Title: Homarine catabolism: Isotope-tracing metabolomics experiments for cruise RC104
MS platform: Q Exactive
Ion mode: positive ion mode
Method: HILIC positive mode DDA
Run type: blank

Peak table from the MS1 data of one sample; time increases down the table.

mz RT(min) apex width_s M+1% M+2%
210.133 2.69 1.7e4 60 - -
121.076 2.69 6.4e3 30 - -
118.123 2.69 5.6e3 13 - -
102.067 2.69 5.1e3 13 - -
277.922 2.72 6.7e3 23 - -
111.067 2.72 5.9e3 28 - -
247.884 2.74 1.6e4 95 - -
114.066 2.74 7.3e3 36 - -
154.123 2.74 6.4e3 13 - -
160.901 2.74 5.8e3 55 - -
228.144 2.77 1.2e4 45 - -
167.081 2.77 1.0e4 28 - -
139.073 2.77 6.4e3 28 - -
187.126 2.77 5.6e3 50 - -
183.113 2.77 5.6e3 23 - -
133.097 2.77 5.5e3 19 - -
304.284 2.77 5.0e3 23 - -
99.056 2.79 2.1e4 42 - -
124.097 2.79 1.7e4 29 - -
213.094 2.79 7.7e3 15 - -
680.479 2.79 7.1e3 15 - -
246.243 2.84 5.4e3 23 - -
185.103 2.89 1.2e4 25 - -
149.071 2.89 6.9e3 50 - -
171.185 2.89 6.9e3 158 - -
296.045 2.89 6.7e3 51 - -
427.389 2.89 4.9e3 20 - -
272.258 2.91 5.7e3 35 - -
170.129 2.91 5.5e3 23 - -
202.144 2.91 5.1e3 28 - -
163.075 2.91 4.9e3 51 - -
162.112 2.93 7.6e3 7 - -
189.123 2.93 6.0e3 29 - -
156.149 2.93 5.2e3 10 - -
86.080 2.93 5.1e3 16 - -
141.066 2.96 1.9e4 68 - -
261.143 2.96 6.5e3 19 - -
113.035 2.96 6.1e3 31 - -
176.107 2.96 5.9e3 43 - -
184.133 2.96 5.3e3 35 - -
221.136 2.96 5.3e3 20 - -
85.040 2.96 5.0e3 10 - -
148.097 2.99 2.0e4 9 - -
109.076 2.99 8.3e3 178 - -
140.082 2.99 5.6e3 60 - -
334.002 2.99 5.2e3 22 - -
187.144 2.99 4.8e3 26 - -
123.079 3.01 6.1e3 225 - -
210.196 3.01 4.9e3 18 - -
96.056 3.01 4.8e3 16 - -
153.066 3.03 9.0e3 41 - -
186.944 3.03 8.1e3 32 - -
259.169 3.03 8.0e3 120 - -
334.310 3.03 5.6e3 30 - -
300.998 3.03 5.5e3 25 - -
268.154 3.03 5.1e3 46 - -
166.097 3.06 1.2e4 35 - -
162.112 3.06 1.0e4 6 - -
128.082 3.06 9.9e3 44 - -
278.160 3.06 6.0e3 29 - -
347.305 3.06 5.4e3 12 - -
321.169 3.06 5.3e3 19 - -
275.175 3.08 9.2e3 243 - -
202.216 3.08 5.5e3 28 - -
237.005 3.08 4.9e3 7 - -
227.154 3.11 6.2e3 44 - -
217.122 3.11 6.0e3 24 - -
279.023 3.11 5.3e3 25 - -
243.170 3.11 5.0e3 15 - -
610.183 3.13 5.3e3 43 - -
186.222 3.13 4.9e3 15 - -
69.045 3.16 3.6e4 65 - -
170.970 3.16 3.1e4 31 - -
264.108 3.16 1.2e4 63 - -
194.046 3.16 1.1e4 29 - -
211.996 3.16 7.6e3 29 - -
213.094 3.16 5.9e3 21 - -
235.007 3.16 5.6e3 18 - -
255.947 3.18 8.7e3 32 - -
125.096 3.18 6.3e3 48 - -
209.165 3.18 5.4e3 15 - -
284.294 3.18 5.3e3 16 - -
292.139 3.20 2.0e4 57 - -
238.180 3.20 6.2e3 26 - -
131.082 3.20 6.1e3 44 - -
216.020 3.20 5.5e3 18 - -
129.066 3.23 7.7e3 61 - -
330.264 3.23 5.7e3 26 - -
680.479 3.28 6.7e3 52 - -
475.297 3.28 6.1e3 50 - -
318.300 3.28 5.1e3 10 - -
246.170 3.30 5.1e3 26 - -
126.066 3.33 1.6e4 37 - -
250.136 3.33 6.5e3 34 - -
83.075 3.33 6.3e3 154 - -
171.138 3.33 6.1e3 21 - -
163.933 3.33 5.9e3 21 - -
148.034 3.33 5.6e3 19 - -
116.127 3.33 5.4e3 37 - -
153.139 3.33 5.2e3 16 - -
